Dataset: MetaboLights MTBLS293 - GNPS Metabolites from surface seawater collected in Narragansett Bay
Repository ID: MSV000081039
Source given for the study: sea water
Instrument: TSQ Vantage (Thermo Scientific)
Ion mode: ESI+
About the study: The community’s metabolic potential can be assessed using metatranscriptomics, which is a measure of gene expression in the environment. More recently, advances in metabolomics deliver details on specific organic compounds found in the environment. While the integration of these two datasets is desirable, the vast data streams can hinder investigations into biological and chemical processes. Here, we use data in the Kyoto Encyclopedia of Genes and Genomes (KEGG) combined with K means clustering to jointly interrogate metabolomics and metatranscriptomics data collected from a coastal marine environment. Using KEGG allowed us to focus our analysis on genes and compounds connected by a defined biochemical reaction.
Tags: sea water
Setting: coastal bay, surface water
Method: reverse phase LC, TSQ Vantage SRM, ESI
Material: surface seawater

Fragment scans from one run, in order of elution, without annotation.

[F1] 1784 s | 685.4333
m/z (Th) | 314.781 | 321.287 | 351.231 | 357.086 | 380.284 | 387.166 | 421.173 | 423.280 | 429.446 | 430.077 | 451.176 | 469.741 | 476.222 | 481.380 | 507.226 | 516.544 | 530.348 | 541.390 | 548.701 | 549.530 | 551.031 | 558.382 | 575.432 | 590.973 | 602.532 | 617.244 | 625.360 | 626.504 | 627.218 | 629.669 | 638.734 | 639.266 | 641.429 | 642.980 | 667.425 | 668.255
Abund | 19 | 10 | 21 | 17 | 9 | 14 | 17 | 16 | 10 | 15 | 32 | 18 | 20 | 39 | 31 | 11 | 22 | 29 | 12 | 15 | 17 | 20 | 24 | 36 | 11 | 20 | 23 | 61 | 100 | 19 | 39 | 39 | 10 | 17 | 81 | 28

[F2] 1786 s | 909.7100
m/z (Th) | 323.250 | 531.361 | 595.066 | 605.721 | 613.154 | 613.898 | 636.723 | 653.387 | 704.807 | 721.489 | 733.150 | 772.239 | 772.913 | 789.332 | 793.430 | 821.298 | 825.072 | 841.048 | 849.475 | 856.203 | 862.898 | 863.742 | 865.918 | 891.394
Abund | 4 | 6 | 7 | 7 | 10 | 15 | 14 | 30 | 9 | 8 | 7 | 17 | 9 | 27 | 7 | 8 | 8 | 17 | 100 | 5 | 9 | 5 | 6 | 13

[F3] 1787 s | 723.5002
m/z (Th) | 254.892 | 349.375 | 381.427 | 383.466 | 413.652 | 433.348 | 436.738 | 437.293 | 460.787 | 469.291 | 481.394 | 495.434 | 499.362 | 504.116 | 513.136 | 519.613 | 541.109 | 579.430 | 587.557 | 597.035 | 603.261 | 605.407 | 623.364 | 659.595 | 663.575 | 664.654 | 665.412 | 676.702 | 677.286 | 678.231 | 679.450 | 704.619 | 705.379 | 706.534 | 709.114 | 723.491
Abund | 3 | 2 | 3 | 1 | 2 | 2 | 3 | 2 | 5 | 10 | 2 | 5 | 3 | 2 | 3 | 1 | 1 | 4 | 5 | 4 | 12 | 5 | 2 | 3 | 47 | 6 | 5 | 2 | 1 | 3 | 11 | 2 | 12 | 3 | 1 | 100

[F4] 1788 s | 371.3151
m/z (Th) | 110.953 | 111.988 | 128.898 | 129.965 | 140.912 | 146.885 | 148.061 | 159.059 | 174.968 | 182.037 | 229.168 | 231.007 | 240.888 | 241.944 | 247.221 | 248.151 | 255.139 | 256.781 | 259.071 | 259.967 | 263.193 | 278.237 | 290.349 | 291.325 | 312.200 | 313.147 | 314.318 | 327.950 | 329.337 | 330.106 | 336.262 | 342.392 | 343.206 | 354.088 | 356.171 | 357.311
Abund | 4 | 10 | 72 | 26 | 4 | 74 | 17 | 7 | 4 | 3 | 5 | 8 | 28 | 30 | 3 | 4 | 6 | 22 | 100 | 73 | 7 | 8 | 12 | 4 | 3 | 4 | 4 | 4 | 4 | 9 | 4 | 5 | 3 | 13 | 10 | 6

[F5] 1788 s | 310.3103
m/z (Th) | 96.950 | 114.118 | 128.012 | 135.073 | 141.966 | 156.069 | 163.126 | 167.147 | 170.172 | 177.170 | 179.069 | 184.071 | 200.181 | 204.032 | 212.237 | 215.034 | 226.146 | 228.249 | 231.205 | 238.090 | 239.199 | 242.249 | 243.008 | 249.788 | 254.164 | 262.151 | 267.011 | 275.309 | 281.270 | 282.203 | 283.268 | 289.702 | 293.203 | 295.247 | 307.764 | 310.312
Abund | 1 | 7 | 5 | 3 | 7 | 9 | 1 | 1 | 4 | 2 | 1 | 6 | 1 | 2 | 5 | 2 | 4 | 22 | 1 | 1 | 1 | 1 | 1 | 1 | 7 | 1 | 1 | 1 | 2 | 1 | 2 | 1 | 6 | 2 | 1 | 100

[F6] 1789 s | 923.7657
m/z (Th) | 319.237 | 321.325 | 341.118 | 379.321 | 482.299 | 552.799 | 594.935 | 599.356 | 604.374 | 611.475 | 613.368 | 625.215 | 639.564 | 641.483 | 653.078 | 661.313 | 691.185 | 726.779 | 777.330 | 787.453 | 856.687 | 864.310 | 864.813 | 895.989 | 906.832
Abund | 11 | 14 | 3 | 3 | 5 | 6 | 3 | 5 | 5 | 6 | 3 | 6 | 46 | 100 | 2 | 3 | 3 | 8 | 2 | 3 | 6 | 13 | 7 | 4 | 2

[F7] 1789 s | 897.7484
m/z (Th) | 319.223 | 320.366 | 321.211 | 322.262 | 361.416 | 435.949 | 508.481 | 545.175 | 577.634 | 578.566 | 599.324 | 601.513 | 613.478 | 614.314 | 615.597 | 616.394 | 617.703 | 625.487 | 627.038 | 630.216 | 639.718 | 640.516 | 641.482 | 642.540 | 678.410 | 693.141 | 694.498 | 724.403 | 727.445 | 762.783 | 821.321 | 822.763 | 838.773 | 844.969 | 862.599 | 880.496
Abund | 29 | 5 | 31 | 4 | 2 | 6 | 7 | 4 | 5 | 18 | 5 | 4 | 24 | 4 | 70 | 12 | 2 | 5 | 7 | 5 | 4 | 8 | 100 | 24 | 4 | 4 | 8 | 4 | 7 | 8 | 3 | 3 | 4 | 4 | 5 | 5

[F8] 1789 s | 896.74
m/z (Th) | 319.152 | 533.367 | 558.241 | 599.673 | 612.902 | 613.467 | 639.432 | 655.209 | 684.680 | 692.522 | 715.445 | 760.797 | 828.567 | 836.555 | 853.263
Abund | 49 | 3 | 6 | 6 | 7 | 37 | 100 | 2 | 2 | 3 | 11 | 5 | 3 | 19 | 5

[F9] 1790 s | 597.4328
m/z (Th) | 217.242 | 250.152 | 259.209 | 273.230 | 283.751 | 324.990 | 388.084 | 393.276 | 399.421 | 409.442 | 411.231 | 420.258 | 421.171 | 451.399 | 452.478 | 458.530 | 461.347 | 469.478 | 470.528 | 476.102 | 477.195 | 485.538 | 514.471 | 525.141 | 537.430 | 538.632 | 554.391 | 559.386 | 561.850 | 579.306 | 580.269
Abund | 2 | 3 | 3 | 3 | 3 | 2 | 4 | 13 | 2 | 6 | 2 | 3 | 3 | 100 | 19 | 2 | 3 | 36 | 6 | 4 | 8 | 5 | 7 | 2 | 2 | 6 | 6 | 3 | 3 | 8 | 3

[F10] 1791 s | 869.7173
m/z (Th) | 319.192 | 321.261 | 383.321 | 393.056 | 508.031 | 509.005 | 557.705 | 575.662 | 579.167 | 602.435 | 613.287 | 614.595 | 620.005 | 653.219 | 662.670 | 663.618 | 664.812 | 685.335 | 694.669 | 702.599 | 711.542 | 732.898 | 735.302 | 753.281 | 809.544 | 811.264 | 815.592 | 821.166 | 851.007
Abund | 100 | 15 | 10 | 13 | 12 | 13 | 18 | 9 | 8 | 19 | 63 | 17 | 28 | 25 | 22 | 15 | 10 | 12 | 17 | 17 | 7 | 13 | 18 | 10 | 90 | 11 | 10 | 11 | 10

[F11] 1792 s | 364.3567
m/z (Th) | 107.131 | 126.045 | 149.146 | 163.062 | 181.997 | 190.931 | 195.174 | 196.084 | 210.168 | 224.256 | 226.869 | 227.993 | 238.195 | 247.199 | 252.193 | 266.174 | 275.073 | 280.227 | 282.197 | 306.055 | 308.165 | 320.209 | 322.326 | 323.012 | 347.018 | 350.326
Abund | 3 | 2 | 6 | 4 | 8 | 3 | 2 | 13 | 6 | 11 | 3 | 4 | 14 | 19 | 7 | 3 | 13 | 12 | 100 | 5 | 9 | 5 | 7 | 2 | 18 | 4

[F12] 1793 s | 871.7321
m/z (Th) | 319.287 | 325.215 | 449.313 | 492.403 | 533.117 | 573.330 | 593.165 | 599.252 | 613.616 | 614.346 | 615.522 | 667.115 | 719.155 | 734.130 | 741.797 | 803.326 | 811.601 | 825.461 | 827.666 | 835.160 | 853.495
Abund | 44 | 12 | 17 | 9 | 21 | 13 | 68 | 5 | 40 | 100 | 33 | 12 | 9 | 17 | 4 | 5 | 38 | 19 | 8 | 4 | 41

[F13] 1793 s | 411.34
m/z (Th) | 327.221 | 342.927 | 350.752 | 369.092 | 369.931 | 375.289 | 393.131 | 394.321
Abund | 3 | 7 | 3 | 100 | 3 | 2 | 5 | 2

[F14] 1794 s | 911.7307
m/z (Th) | 345.093 | 362.851 | 489.514 | 495.034 | 501.393 | 513.225 | 560.620 | 566.415 | 587.454 | 593.485 | 598.396 | 601.209 | 603.157 | 607.815 | 609.436 | 613.412 | 614.348 | 614.888 | 615.503 | 625.535 | 628.374 | 641.964 | 653.313 | 653.814 | 654.612 | 655.172 | 655.723 | 717.423 | 826.489 | 834.659 | 835.650 | 842.821 | 850.223 | 875.994 | 884.454 | 888.283
Abund | 5 | 5 | 10 | 12 | 6 | 34 | 7 | 8 | 12 | 8 | 13 | 15 | 7 | 8 | 9 | 100 | 68 | 16 | 17 | 5 | 11 | 12 | 13 | 7 | 32 | 47 | 67 | 10 | 9 | 7 | 10 | 13 | 8 | 9 | 19 | 20

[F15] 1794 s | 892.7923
m/z (Th) | 442.135 | 488.395 | 515.277 | 565.431 | 601.574 | 635.541 | 648.710 | 663.297 | 712.601 | 741.550 | 748.032 | 756.652 | 762.285 | 769.412 | 772.490 | 782.305 | 789.664 | 807.654 | 824.411 | 832.468 | 853.099 | 857.527 | 858.529 | 874.518 | 875.197
Abund | 4 | 9 | 5 | 19 | 6 | 5 | 7 | 13 | 15 | 15 | 4 | 9 | 10 | 12 | 21 | 3 | 11 | 10 | 20 | 100 | 30 | 4 | 30 | 9 | 5

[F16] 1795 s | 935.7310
m/z (Th) | 486.239 | 566.265 | 585.209 | 601.346 | 617.567 | 619.332 | 633.327 | 638.533 | 639.593 | 651.452 | 677.744 | 695.372 | 747.808 | 755.170 | 792.664 | 797.962 | 815.005 | 815.604 | 855.755 | 866.800 | 874.790 | 875.504 | 877.866 | 879.482 | 889.573 | 917.219
Abund | 7 | 7 | 8 | 9 | 6 | 9 | 5 | 5 | 6 | 7 | 8 | 13 | 12 | 7 | 8 | 6 | 11 | 22 | 4 | 6 | 4 | 100 | 6 | 6 | 6 | 7

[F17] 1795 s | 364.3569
m/z (Th) | 114.061 | 121.072 | 124.863 | 128.077 | 135.099 | 137.167 | 139.070 | 142.096 | 149.038 | 151.149 | 163.096 | 167.954 | 177.076 | 182.054 | 196.108 | 197.184 | 210.120 | 224.179 | 225.111 | 238.260 | 239.208 | 247.297 | 248.209 | 252.271 | 265.197 | 266.181 | 267.214 | 275.271 | 280.284 | 281.291 | 282.237 | 283.267 | 294.064 | 308.304 | 322.353 | 347.118
Abund | 4 | 6 | 3 | 6 | 7 | 2 | 3 | 2 | 12 | 5 | 6 | 4 | 7 | 11 | 11 | 6 | 16 | 15 | 3 | 9 | 2 | 29 | 5 | 8 | 13 | 15 | 2 | 5 | 15 | 3 | 100 | 28 | 7 | 11 | 3 | 14

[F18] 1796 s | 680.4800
m/z (Th) | 340.758 | 351.197 | 352.171 | 397.235 | 423.321 | 424.962 | 429.027 | 433.239 | 498.439 | 499.422 | 533.426 | 535.609 | 544.569 | 552.265 | 555.486 | 564.213 | 580.563 | 582.512 | 603.484 | 607.421 | 612.077 | 619.415 | 620.316 | 621.382 | 622.136 | 622.714 | 631.499 | 633.378 | 634.700 | 637.220 | 643.184 | 644.434 | 649.544 | 661.545 | 662.566 | 663.262
Abund | 25 | 28 | 13 | 8 | 12 | 19 | 29 | 8 | 14 | 31 | 37 | 17 | 15 | 34 | 13 | 21 | 11 | 25 | 10 | 11 | 20 | 22 | 24 | 13 | 12 | 22 | 7 | 19 | 8 | 15 | 18 | 25 | 21 | 39 | 100 | 54

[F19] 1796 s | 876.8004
m/z (Th) | 470.270 | 477.447 | 480.197 | 491.178 | 533.337 | 545.143 | 577.458 | 578.352 | 578.918 | 596.118 | 603.474 | 621.369 | 645.229 | 648.097 | 667.154 | 697.573 | 706.226 | 708.455 | 715.115 | 724.573 | 739.448 | 741.685 | 747.641 | 757.431 | 760.350 | 789.651 | 809.079 | 809.602 | 817.110 | 817.650 | 819.616 | 821.685 | 833.551 | 860.534
Abund | 6 | 4 | 3 | 3 | 3 | 4 | 13 | 6 | 5 | 3 | 17 | 15 | 4 | 8 | 8 | 3 | 5 | 4 | 4 | 3 | 3 | 6 | 4 | 14 | 7 | 6 | 3 | 9 | 17 | 100 | 8 | 10 | 5 | 3

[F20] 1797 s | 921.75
m/z (Th) | 494.776 | 544.135 | 555.329 | 570.697 | 573.002 | 573.509 | 600.979 | 614.590 | 615.259 | 630.099 | 639.375 | 639.997 | 649.221 | 668.751 | 675.286 | 693.391 | 761.237 | 784.832 | 801.386 | 802.960 | 805.475 | 816.744 | 817.460 | 860.902 | 861.553 | 876.655 | 885.136 | 889.224 | 893.402 | 903.462
Abund | 3 | 7 | 10 | 3 | 10 | 5 | 6 | 4 | 5 | 5 | 26 | 11 | 10 | 4 | 4 | 7 | 9 | 10 | 25 | 4 | 8 | 6 | 4 | 5 | 100 | 9 | 12 | 5 | 5 | 36

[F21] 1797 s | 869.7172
m/z (Th) | 319.319 | 506.490 | 518.097 | 528.537 | 573.386 | 584.579 | 587.487 | 591.591 | 599.199 | 608.820 | 612.754 | 613.481 | 614.625 | 663.140 | 733.361 | 733.948 | 734.691 | 750.621 | 786.382 | 793.236 | 810.338 | 812.075 | 812.696 | 817.113 | 841.703 | 852.599
Abund | 19 | 11 | 6 | 4 | 3 | 14 | 22 | 12 | 6 | 8 | 5 | 100 | 4 | 10 | 6 | 10 | 23 | 13 | 16 | 11 | 14 | 13 | 27 | 5 | 2 | 4

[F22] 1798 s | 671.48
m/z (Th) | 319.230 | 325.038 | 339.225 | 347.132 | 348.246 | 365.149 | 375.214 | 425.198 | 427.482 | 429.003 | 435.252 | 463.425 | 505.265 | 509.091 | 510.117 | 513.298 | 531.756 | 544.187 | 551.169 | 553.421 | 571.273 | 588.317 | 589.659 | 597.349 | 599.386 | 603.647 | 610.696 | 611.381 | 613.403 | 625.375 | 634.996 | 635.657 | 640.655 | 643.554 | 648.576 | 653.308
Abund | 58 | 3 | 4 | 17 | 4 | 6 | 100 | 2 | 2 | 2 | 3 | 5 | 4 | 96 | 43 | 3 | 6 | 6 | 13 | 4 | 4 | 3 | 3 | 12 | 4 | 2 | 2 | 7 | 7 | 6 | 4 | 3 | 5 | 3 | 5 | 16

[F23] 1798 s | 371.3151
m/z (Th) | 110.941 | 128.880 | 146.932 | 240.845 | 254.782 | 259.014 | 290.166 | 313.056 | 325.336 | 329.938 | 334.899 | 353.157 | 355.165
Abund | 13 | 67 | 64 | 48 | 3 | 100 | 3 | 2 | 2 | 2 | 2 | 4 | 4

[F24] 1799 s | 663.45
m/z (Th) | 293.088 | 437.285 | 480.157 | 493.157 | 495.490 | 496.523 | 519.271 | 526.958 | 536.462 | 543.737 | 544.529 | 545.221 | 551.282 | 553.412 | 603.566 | 607.083 | 607.656 | 645.379 | 646.230
Abund | 5 | 2 | 3 | 3 | 3 | 2 | 2 | 6 | 3 | 4 | 4 | 3 | 53 | 3 | 11 | 100 | 12 | 12 | 4

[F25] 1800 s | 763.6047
m/z (Th) | 261.141 | 393.184 | 394.980 | 485.077 | 490.777 | 503.587 | 507.533 | 511.484 | 577.197 | 583.505 | 603.603 | 607.073 | 623.502 | 626.331 | 643.526 | 646.705 | 651.974 | 652.745 | 678.249 | 703.355 | 704.633 | 717.419 | 727.203 | 733.003 | 734.998 | 745.216 | 746.145
Abund | 3 | 100 | 3 | 3 | 3 | 4 | 2 | 5 | 5 | 3 | 4 | 3 | 5 | 3 | 12 | 5 | 3 | 3 | 3 | 78 | 7 | 2 | 9 | 6 | 4 | 7 | 3

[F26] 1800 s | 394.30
m/z (Th) | 159.159 | 168.075 | 216.230 | 227.172 | 242.078 | 260.230 | 261.096 | 275.309 | 276.946 | 281.213 | 282.096 | 295.247 | 297.256 | 312.184 | 315.780 | 322.882 | 324.898 | 334.377 | 336.242 | 337.187 | 348.149 | 349.354 | 350.218 | 356.183 | 364.048 | 366.363 | 367.230 | 376.308 | 377.025 | 394.305
Abund | 2 | 8 | 2 | 3 | 3 | 4 | 2 | 3 | 5 | 65 | 37 | 3 | 3 | 16 | 2 | 5 | 2 | 4 | 2 | 3 | 2 | 4 | 6 | 4 | 3 | 1 | 1 | 16 | 4 | 100

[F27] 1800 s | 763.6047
m/z (Th) | 393.334 | 394.409 | 399.330 | 442.532 | 461.273 | 483.498 | 496.575 | 524.920 | 539.343 | 552.440 | 583.330 | 603.064 | 610.345 | 618.656 | 628.804 | 642.309 | 644.351 | 645.328 | 648.666 | 649.612 | 651.824 | 663.216 | 683.882 | 695.030 | 696.985 | 701.669 | 703.527 | 704.362 | 705.390 | 710.475 | 718.881 | 727.737 | 735.229 | 736.626 | 746.382 | 747.617
Abund | 26 | 86 | 13 | 9 | 5 | 9 | 9 | 29 | 10 | 5 | 18 | 20 | 10 | 13 | 19 | 28 | 41 | 20 | 10 | 4 | 9 | 22 | 18 | 7 | 13 | 10 | 6 | 100 | 85 | 20 | 17 | 18 | 20 | 12 | 20 | 20

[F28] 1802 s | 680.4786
m/z (Th) | 267.114 | 315.320 | 347.198 | 363.242 | 371.402 | 385.271 | 430.853 | 435.034 | 439.432 | 466.403 | 512.495 | 519.320 | 520.537 | 521.277 | 544.986 | 551.522 | 561.312 | 565.362 | 568.080 | 597.564 | 606.395 | 613.507 | 621.518 | 622.173 | 622.745 | 623.300 | 634.898 | 636.516 | 638.412 | 650.591 | 652.502 | 653.348 | 662.425 | 663.321 | 664.063 | 664.613
Abund | 14 | 23 | 19 | 19 | 22 | 17 | 15 | 14 | 20 | 35 | 16 | 25 | 15 | 24 | 20 | 46 | 14 | 23 | 33 | 15 | 22 | 61 | 90 | 44 | 17 | 20 | 16 | 18 | 21 | 48 | 18 | 27 | 41 | 100 | 34 | 51

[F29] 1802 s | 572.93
m/z (Th) | 316.856 | 317.941 | 318.872 | 345.206 | 394.104 | 460.168 | 527.041 | 535.265 | 537.163 | 544.509 | 545.368 | 554.399 | 555.376
Abund | 32 | 20 | 100 | 5 | 3 | 3 | 3 | 3 | 2 | 2 | 7 | 8 | 9

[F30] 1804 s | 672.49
m/z (Th) | 319.244 | 319.899 | 329.306 | 333.299 | 347.195 | 348.143 | 356.739 | 366.231 | 375.236 | 376.330 | 388.319 | 389.476 | 390.463 | 394.461 | 434.198 | 468.175 | 486.396 | 508.809 | 509.311 | 510.118 | 511.169 | 527.366 | 536.585 | 539.701 | 590.542 | 608.389 | 612.388 | 626.284 | 627.239 | 628.081 | 629.307 | 645.565 | 653.722 | 654.322 | 654.884 | 655.398
Abund | 100 | 11 | 3 | 9 | 6 | 8 | 4 | 4 | 98 | 32 | 3 | 3 | 5 | 6 | 4 | 5 | 4 | 5 | 28 | 20 | 13 | 3 | 3 | 3 | 7 | 7 | 15 | 6 | 3 | 4 | 8 | 8 | 3 | 8 | 9 | 3

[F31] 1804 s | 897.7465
m/z (Th) | 319.204 | 321.253 | 395.432 | 494.496 | 515.370 | 551.083 | 560.447 | 561.497 | 578.645 | 597.437 | 599.704 | 601.511 | 603.718 | 613.292 | 614.394 | 615.346 | 616.563 | 619.947 | 629.366 | 641.519 | 642.448 | 643.100 | 643.629 | 645.133 | 685.241 | 731.485 | 762.676 | 770.900 | 779.492 | 799.354 | 853.276 | 853.913 | 856.566 | 863.499 | 871.758 | 881.481
Abund | 6 | 35 | 6 | 3 | 4 | 5 | 4 | 5 | 9 | 5 | 18 | 6 | 6 | 14 | 27 | 32 | 24 | 4 | 4 | 26 | 100 | 9 | 18 | 8 | 6 | 4 | 7 | 5 | 10 | 5 | 4 | 14 | 5 | 5 | 5 | 7

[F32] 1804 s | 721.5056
m/z (Th) | 219.134 | 270.837 | 283.194 | 312.890 | 373.355 | 393.375 | 412.954 | 417.032 | 419.158 | 425.447 | 433.263 | 441.810 | 464.249 | 487.459 | 489.227 | 533.601 | 537.306 | 541.527 | 545.507 | 553.262 | 579.451 | 584.519 | 585.613 | 589.546 | 594.929 | 597.224 | 601.375 | 607.260 | 652.180 | 657.716 | 661.434 | 675.426 | 677.050 | 685.559 | 701.979 | 702.979
Abund | 3 | 6 | 3 | 13 | 10 | 5 | 6 | 7 | 9 | 10 | 7 | 11 | 6 | 8 | 10 | 11 | 14 | 3 | 10 | 9 | 10 | 25 | 18 | 11 | 5 | 3 | 14 | 7 | 14 | 5 | 100 | 10 | 9 | 3 | 37 | 8

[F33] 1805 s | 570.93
m/z (Th) | 316.849 | 357.439 | 459.309 | 464.376 | 513.449 | 524.876 | 553.341
Abund | 100 | 2 | 3 | 2 | 3 | 5 | 6

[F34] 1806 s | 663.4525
m/z (Th) | 351.181 | 388.246 | 407.142 | 495.411 | 499.245 | 503.479 | 528.174 | 544.542 | 551.296 | 552.286 | 591.794 | 593.566 | 599.304 | 601.082 | 603.439 | 604.379 | 605.373 | 607.255 | 608.241 | 608.858 | 620.515 | 629.441 | 635.052 | 647.063
Abund | 4 | 3 | 3 | 3 | 2 | 4 | 2 | 2 | 21 | 34 | 3 | 3 | 3 | 3 | 3 | 2 | 5 | 23 | 100 | 2 | 2 | 3 | 2 | 2

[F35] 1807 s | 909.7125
m/z (Th) | 382.202 | 443.447 | 493.272 | 520.848 | 533.058 | 579.401 | 583.576 | 593.531 | 599.508 | 603.542 | 613.337 | 614.730 | 625.500 | 626.456 | 635.236 | 636.887 | 637.490 | 651.788 | 653.046 | 653.584 | 655.369 | 657.351 | 739.315 | 747.734 | 750.508 | 787.409 | 819.626 | 824.115 | 827.628 | 847.448 | 849.574 | 851.558 | 855.196 | 856.462 | 873.117 | 891.529
Abund | 5 | 12 | 10 | 5 | 6 | 4 | 5 | 12 | 8 | 4 | 100 | 13 | 4 | 5 | 6 | 9 | 5 | 4 | 9 | 19 | 48 | 53 | 7 | 12 | 5 | 7 | 15 | 5 | 7 | 4 | 62 | 12 | 13 | 13 | 6 | 23

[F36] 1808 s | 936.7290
m/z (Th) | 386.417 | 416.191 | 554.308 | 605.512 | 619.432 | 636.229 | 639.546 | 653.436 | 654.958 | 664.714 | 671.596 | 701.894 | 722.343 | 777.677 | 816.308 | 868.582 | 875.555 | 876.499 | 878.759 | 890.372 | 902.492 | 917.549 | 918.860
Abund | 3 | 10 | 5 | 5 | 3 | 3 | 100 | 31 | 3 | 5 | 12 | 3 | 5 | 12 | 5 | 13 | 5 | 55 | 6 | 5 | 13 | 5 | 10

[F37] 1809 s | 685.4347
m/z (Th) | 243.055 | 301.076 | 313.092 | 319.285 | 333.300 | 343.006 | 347.149 | 363.193 | 387.343 | 409.363 | 422.446 | 450.927 | 458.479 | 459.487 | 461.155 | 491.382 | 513.434 | 520.235 | 528.583 | 533.431 | 551.002 | 551.689 | 559.752 | 565.030 | 603.319 | 605.490 | 609.158 | 621.699 | 625.648 | 626.491 | 627.499 | 634.222 | 641.764 | 657.006 | 657.525 | 669.374
Abund | 23 | 33 | 41 | 21 | 30 | 47 | 24 | 40 | 26 | 28 | 44 | 24 | 27 | 25 | 48 | 27 | 70 | 31 | 25 | 60 | 34 | 24 | 41 | 25 | 18 | 60 | 19 | 25 | 40 | 39 | 33 | 24 | 44 | 22 | 48 | 100

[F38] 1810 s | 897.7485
m/z (Th) | 319.210 | 320.129 | 321.328 | 322.286 | 332.160 | 599.571 | 600.598 | 601.671 | 613.487 | 614.423 | 615.436 | 616.630 | 640.410 | 641.485 | 642.459 | 786.841 | 816.216 | 838.463 | 854.381 | 864.612 | 880.507 | 884.178 | 887.083
Abund | 12 | 3 | 20 | 3 | 2 | 4 | 3 | 3 | 19 | 8 | 58 | 4 | 6 | 100 | 22 | 2 | 3 | 4 | 3 | 3 | 7 | 4 | 6

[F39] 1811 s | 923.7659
m/z (Th) | 319.108 | 320.062 | 321.261 | 338.896 | 368.721 | 428.864 | 467.312 | 608.634 | 615.382 | 622.346 | 625.744 | 627.584 | 639.513 | 640.510 | 641.503 | 642.452 | 652.719 | 667.371 | 788.300 | 856.491 | 864.414 | 889.072 | 906.223 | 906.818
Abund | 9 | 3 | 7 | 3 | 2 | 5 | 2 | 3 | 8 | 6 | 5 | 15 | 58 | 17 | 100 | 7 | 4 | 4 | 3 | 3 | 19 | 3 | 10 | 3

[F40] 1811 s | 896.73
m/z (Th) | 319.171 | 446.170 | 568.178 | 599.573 | 613.448 | 635.051 | 638.822 | 639.611 | 641.727 | 693.066 | 720.426 | 729.242 | 775.872 | 808.762 | 828.820 | 836.388 | 860.811 | 878.380
Abund | 45 | 3 | 4 | 5 | 47 | 5 | 4 | 100 | 3 | 4 | 5 | 5 | 3 | 3 | 3 | 7 | 3 | 12
